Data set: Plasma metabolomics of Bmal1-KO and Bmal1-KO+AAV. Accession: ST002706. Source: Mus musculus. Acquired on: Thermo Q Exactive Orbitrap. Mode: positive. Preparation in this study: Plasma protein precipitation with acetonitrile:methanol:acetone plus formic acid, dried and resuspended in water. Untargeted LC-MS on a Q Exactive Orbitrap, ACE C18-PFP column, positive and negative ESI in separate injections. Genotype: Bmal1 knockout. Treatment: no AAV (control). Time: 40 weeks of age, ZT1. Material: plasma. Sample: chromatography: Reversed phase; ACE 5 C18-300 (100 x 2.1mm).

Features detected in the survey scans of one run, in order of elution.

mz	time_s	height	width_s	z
414.848	42	2.4e5	1	-
316.857	42	2.2e5	1	-
482.836	42	1.9e5	1	-
510.790	42	1.6e5	1	-
167.067	42	1.2e5	5	-
538.798	42	7.6e5	1	-
486.784	42	6.5e5	1	-
484.787	42	6.2e5	1	-
596.756	42	5.8e5	1	-
554.772	42	4.6e5	1	-
177.060	42	4.3e5	1	-
302.880	42	4.3e5	1	-
552.774	42	4.1e5	1	-
594.758	42	4.0e5	1	-
612.730	42	4.0e5	1	-
236.890	42	3.8e5	2	-
654.714	42	3.7e5	1	-
442.802	42	3.5e5	1	-
472.807	42	3.0e5	1	-
722.702	42	2.9e5	1	-
598.753	42	2.7e5	1	-
346.861	42	2.6e5	1	-
540.795	42	2.4e5	1	-
155.079	42	2.4e5	1	-
652.717	42	2.3e5	1	-
444.800	42	2.3e5	1	-
680.718	42	2.2e5	1	-
252.865	42	2.1e5	2	-
502.758	42	1.9e5	2	-
628.704	42	1.8e5	1	-
796.634	42	1.7e5	1	-
666.739	42	1.5e5	1	-
772.625	42	1.2e5	1	-
220.923	42	1.0e5	1	-
568.747	42	1.0e5	1	-
458.784	42	8.6e5	1	-
150.932	42	8.5e5	2	-
528.769	42	7.6e5	1	-
169.094	42	7.0e5	4	-
404.820	42	6.5e5	1	-
